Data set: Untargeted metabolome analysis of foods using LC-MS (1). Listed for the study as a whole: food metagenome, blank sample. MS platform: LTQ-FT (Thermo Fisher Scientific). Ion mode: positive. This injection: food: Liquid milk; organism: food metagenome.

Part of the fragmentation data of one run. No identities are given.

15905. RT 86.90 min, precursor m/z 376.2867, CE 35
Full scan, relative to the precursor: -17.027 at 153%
184.884|7 193.141|8 209.074|7 233.760|13 249.233|6 309.120|13 327.292|20 340.988|100 357.955|20 359.073|39

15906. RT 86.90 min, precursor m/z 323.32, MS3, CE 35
105.010|8 163.012|16 167.073|9 169.099|27 183.073|14 196.934|17 217.257|12 245.233|22 247.287|13 305.338|100

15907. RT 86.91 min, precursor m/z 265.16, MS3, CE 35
80.769|19 95.061|14 123.087|27 148.949|33 153.087|13 155.372|29 165.209|23 183.232|16 229.100|10 247.145|100

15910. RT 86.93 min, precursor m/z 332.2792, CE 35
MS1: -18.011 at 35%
124.938|13 135.109|14 149.158|23 198.225|19 223.119|16 237.045|26 254.795|15 279.285|100 289.286|18 314.174|85

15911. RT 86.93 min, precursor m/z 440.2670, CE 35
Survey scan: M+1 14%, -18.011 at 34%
135.077|11 157.070|17 160.887|12 259.973|16 279.257|13 320.283|14 353.307|20 387.436|13 421.929|100 423.701|12

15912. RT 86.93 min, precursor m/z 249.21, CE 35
94.979|5 100.882|17 116.924|21 172.969|100 175.000|8 191.146|10 193.206|15 202.889|9 210.906|6 231.065|31

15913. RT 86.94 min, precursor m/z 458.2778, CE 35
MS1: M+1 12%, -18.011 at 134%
152.779|19 271.155|68 311.321|36 440.602|100

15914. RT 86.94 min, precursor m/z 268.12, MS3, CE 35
212.163|100 252.174|12

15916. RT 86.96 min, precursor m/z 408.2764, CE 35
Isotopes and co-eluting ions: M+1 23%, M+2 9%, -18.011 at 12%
166.167|41 198.119|51 273.162|54 291.345|26 309.145|28 318.863|38 343.030|100 359.386|29 371.248|34 391.334|85

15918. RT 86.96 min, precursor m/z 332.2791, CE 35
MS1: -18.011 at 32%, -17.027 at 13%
165.104|13 186.905|17 215.017|20 227.185|19 265.131|16 279.313|100 296.803|31 300.915|17 314.311|53 315.343|17

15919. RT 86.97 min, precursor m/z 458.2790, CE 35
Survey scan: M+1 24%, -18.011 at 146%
341.132|36 383.963|38 401.265|29 409.417|59 412.469|37 413.267|27 427.255|37 429.654|70 440.128|84 441.388|100

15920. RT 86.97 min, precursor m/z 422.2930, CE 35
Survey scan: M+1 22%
130.918|24 235.175|23 241.037|27 293.253|29 313.154|30 337.078|27 387.089|100 396.342|28 404.266|52 405.308|25

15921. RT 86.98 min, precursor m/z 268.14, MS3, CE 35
212.046|100 252.213|5

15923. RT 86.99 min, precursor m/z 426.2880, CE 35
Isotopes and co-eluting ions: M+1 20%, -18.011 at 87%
241.290|9 248.083|10 283.998|11 325.363|8 332.327|24 339.324|49 377.135|24 390.862|9 408.243|100 411.170|9

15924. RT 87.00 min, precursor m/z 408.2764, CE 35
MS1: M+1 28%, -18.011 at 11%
169.147|88 212.828|34 236.071|36 243.083|47 265.150|77 341.420|100 359.199|35 377.045|57 390.263|100 391.299|63

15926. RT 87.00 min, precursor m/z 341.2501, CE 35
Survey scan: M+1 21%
159.177|4 171.160|4 174.977|8 184.026|3 247.054|2 293.290|3 297.150|2 301.268|9 308.222|4 325.237|100

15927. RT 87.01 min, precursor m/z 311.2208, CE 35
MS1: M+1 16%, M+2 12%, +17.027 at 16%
135.120|4 156.916|2 211.150|7 227.043|3 266.977|3 275.262|12 293.147|100

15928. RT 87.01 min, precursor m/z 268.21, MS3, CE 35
212.118|100 252.208|6

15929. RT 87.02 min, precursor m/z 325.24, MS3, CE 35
135.046|13 140.860|14 149.140|12 170.973|12 180.977|19 205.194|19 240.924|18 247.286|72 283.434|27 307.197|100

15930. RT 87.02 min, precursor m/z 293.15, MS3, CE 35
137.037|9 167.001|17 181.136|7 197.370|21 209.241|16 211.015|17 235.098|24 251.072|7 257.358|7 275.156|100

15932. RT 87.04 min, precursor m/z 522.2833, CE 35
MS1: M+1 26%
224.131|4 258.218|5 337.319|8 350.240|7 356.304|6 417.014|11 504.223|100

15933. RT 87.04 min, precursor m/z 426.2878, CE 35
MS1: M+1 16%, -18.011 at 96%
139.175|20 260.301|15 295.946|18 329.328|18 355.132|14 357.311|16 391.246|26 394.995|15 406.350|13 407.912|100

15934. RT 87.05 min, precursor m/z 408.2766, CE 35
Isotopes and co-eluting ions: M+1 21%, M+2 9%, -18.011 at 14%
141.122|9 265.199|18 267.981|8 294.129|7 299.306|12 337.337|8 343.286|7 359.217|20 390.221|100 391.159|16

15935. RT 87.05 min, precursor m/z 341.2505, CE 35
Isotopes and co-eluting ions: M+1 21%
123.110|5 160.867|3 185.156|2 210.956|3 301.287|7 324.685|12 325.359|100 326.156|2

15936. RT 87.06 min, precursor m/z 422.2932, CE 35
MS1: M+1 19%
161.127|25 174.991|34 253.163|30 265.224|66 279.339|58 337.134|44 355.289|100 357.289|45 373.076|89 404.354|86

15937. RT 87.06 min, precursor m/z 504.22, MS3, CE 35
241.981|12 245.137|78 263.234|100 265.020|14 275.661|10 337.154|7 350.275|42 416.621|12 417.228|29 458.399|10

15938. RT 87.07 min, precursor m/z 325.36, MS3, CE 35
98.965|36 140.931|13 165.199|22 184.263|17 207.361|15 229.308|24 247.126|35 297.294|15 307.286|100

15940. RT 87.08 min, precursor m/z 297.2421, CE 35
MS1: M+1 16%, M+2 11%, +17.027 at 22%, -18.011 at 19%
94.973|4 152.943|4 183.084|5 197.187|5 219.238|4 237.215|7 239.201|12 251.069|4 266.003|4 279.183|100

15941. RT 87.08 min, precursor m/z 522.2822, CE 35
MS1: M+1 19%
263.318|7 301.289|4 337.372|20 361.327|2 417.185|2 480.294|3 504.213|100 505.189|4 513.052|12

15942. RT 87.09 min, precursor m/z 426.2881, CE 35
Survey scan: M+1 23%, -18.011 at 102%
197.198|8 202.960|15 338.905|17 345.111|15 385.030|10 390.871|9 398.347|23 407.154|9 408.266|100 409.461|31

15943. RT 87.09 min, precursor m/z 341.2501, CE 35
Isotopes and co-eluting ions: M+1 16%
120.960|4 145.156|4 174.961|2 249.074|8 261.285|7 307.282|10 312.096|4 325.253|100

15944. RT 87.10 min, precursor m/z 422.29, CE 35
126.960|44 193.077|44 206.124|58 239.284|42 245.295|36 259.959|49 284.917|47 330.080|32 355.096|100 373.431|66

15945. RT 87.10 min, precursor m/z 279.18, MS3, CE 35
95.083|15 97.076|20 135.100|25 183.091|21 203.164|33 221.163|49 223.220|17 241.452|30 243.211|73 261.149|100

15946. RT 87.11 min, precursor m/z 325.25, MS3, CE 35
149.082|11 164.754|6 170.970|3 187.069|5 211.000|6 212.626|30 213.261|13 230.012|7 247.270|25 307.311|100

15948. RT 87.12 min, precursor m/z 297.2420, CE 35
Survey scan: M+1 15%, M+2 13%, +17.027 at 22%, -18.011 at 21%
109.004|3 183.018|3 197.078|6 211.056|3 221.170|4 225.198|3 237.145|4 239.137|8 243.136|4 279.188|100

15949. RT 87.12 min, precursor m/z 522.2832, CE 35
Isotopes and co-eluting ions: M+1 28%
337.408|13 408.264|2 417.138|5 464.722|4 504.215|100

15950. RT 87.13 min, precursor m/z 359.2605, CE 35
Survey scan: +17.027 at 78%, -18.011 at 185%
120.921|3 149.039|2 233.115|4 247.233|9 251.242|25 265.211|13 313.162|4 323.273|3 341.254|100 350.185|3

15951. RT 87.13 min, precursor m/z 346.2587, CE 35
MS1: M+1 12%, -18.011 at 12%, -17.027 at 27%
199.245|22 211.083|16 275.233|50 279.341|99 293.202|47 297.033|27 310.017|25 310.972|29 328.183|100 328.965|34

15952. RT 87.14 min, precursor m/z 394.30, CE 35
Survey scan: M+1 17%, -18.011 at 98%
149.963|55 177.231|83 200.967|62 341.263|94 348.223|100 370.851|89 377.277|74

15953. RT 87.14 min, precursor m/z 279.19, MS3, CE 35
97.050|25 161.004|22 163.127|35 188.980|20 203.386|65 221.263|31 235.296|47 237.234|18 243.205|23 261.340|100

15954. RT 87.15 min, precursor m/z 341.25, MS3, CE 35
134.979|44 149.094|11 159.085|14 186.992|25 229.479|16 233.194|31 247.272|35 251.310|38 305.383|14 323.237|100

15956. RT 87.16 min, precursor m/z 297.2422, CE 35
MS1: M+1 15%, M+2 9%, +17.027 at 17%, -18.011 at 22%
123.044|3 183.098|4 197.185|6 211.014|6 237.139|4 239.192|15 243.170|4 250.984|3 255.187|3 279.263|100

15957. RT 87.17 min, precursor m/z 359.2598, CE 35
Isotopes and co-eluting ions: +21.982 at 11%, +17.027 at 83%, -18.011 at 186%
251.241|17 265.310|5 280.125|3 323.376|5 341.242|100

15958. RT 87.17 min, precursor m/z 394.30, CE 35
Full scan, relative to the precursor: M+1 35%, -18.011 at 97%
151.053|35 173.225|72 280.351|39 294.356|35 297.098|8 341.094|100 346.951|16 376.427|46

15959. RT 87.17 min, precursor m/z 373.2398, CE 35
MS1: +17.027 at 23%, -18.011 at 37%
146.990|30 195.184|18 209.168|27 215.046|45 262.704|41 265.286|36 279.275|85 281.285|59 351.277|19 354.860|100

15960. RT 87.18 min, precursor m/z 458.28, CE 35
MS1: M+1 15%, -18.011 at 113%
138.105|19 183.933|13 206.181|12 357.367|18 386.033|13 409.177|33 412.229|41 425.476|43 439.097|10 440.159|100

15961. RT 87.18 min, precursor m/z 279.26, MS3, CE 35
94.920|27 118.934|19 120.896|19 133.060|28 165.298|28 203.164|58 221.122|65 237.230|41 243.180|77 261.173|100

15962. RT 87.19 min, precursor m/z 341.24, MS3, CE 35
119.024|21 123.068|20 159.236|36 172.836|39 187.057|100 221.344|19 233.390|88 235.194|16 304.970|23 323.510|64

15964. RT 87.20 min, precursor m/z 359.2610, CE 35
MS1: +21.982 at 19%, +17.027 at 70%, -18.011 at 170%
186.988|3 247.174|5 251.282|34 265.271|16 313.129|8 315.200|6 341.235|100

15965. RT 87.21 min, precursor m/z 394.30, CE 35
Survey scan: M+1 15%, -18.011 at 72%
123.132|12 172.970|17 266.125|38 306.209|29 309.351|31 319.736|14 350.155|18 363.397|20 376.390|100 377.316|21

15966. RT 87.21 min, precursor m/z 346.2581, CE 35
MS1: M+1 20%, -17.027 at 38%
109.891|13 177.049|22 183.013|10 185.030|16 238.938|19 290.066|6 293.356|16 297.286|45 328.240|100 329.135|37

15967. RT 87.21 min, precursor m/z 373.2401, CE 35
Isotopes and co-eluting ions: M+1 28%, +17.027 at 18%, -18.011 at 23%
131.144|14 158.949|12 173.123|11 183.134|17 196.890|12 217.180|12 279.140|18 281.194|20 332.364|18 355.271|100

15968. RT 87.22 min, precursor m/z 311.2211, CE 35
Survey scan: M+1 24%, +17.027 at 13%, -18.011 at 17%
181.030|3 182.876|3 185.092|4 209.265|3 225.286|5 239.221|3 251.009|3 255.242|3 275.299|16 293.117|100

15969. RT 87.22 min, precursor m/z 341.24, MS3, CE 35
171.081|10 173.133|18 187.052|13 247.308|9 251.230|14 323.402|100

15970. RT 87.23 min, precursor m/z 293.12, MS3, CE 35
193.139|21 229.251|69 235.203|53 247.411|13 249.059|4 265.657|12 275.275|100

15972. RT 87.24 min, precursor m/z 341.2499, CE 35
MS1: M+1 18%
120.946|3 173.108|2 223.262|3 231.114|2 245.183|4 299.256|2 305.219|4 323.324|100

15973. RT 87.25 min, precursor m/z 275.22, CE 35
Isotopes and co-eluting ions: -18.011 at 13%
257.288|100

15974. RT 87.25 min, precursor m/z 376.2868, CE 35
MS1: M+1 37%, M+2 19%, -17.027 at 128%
179.168|8 225.041|7 256.742|4 298.004|6 326.950|10 327.656|11 341.202|100 345.307|12 359.123|45 367.119|14

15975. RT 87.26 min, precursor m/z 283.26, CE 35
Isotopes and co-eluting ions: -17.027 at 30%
82.945|7 101.014|4 135.096|10 149.134|9 164.989|6 181.210|5 225.019|13 247.157|24 265.214|100 265.924|7

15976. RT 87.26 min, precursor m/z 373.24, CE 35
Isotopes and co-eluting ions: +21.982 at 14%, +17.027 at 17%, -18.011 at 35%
147.014|11 172.998|12 211.144|9 233.240|11 241.237|13 279.278|11 281.307|40 313.301|8 337.322|32 355.329|100
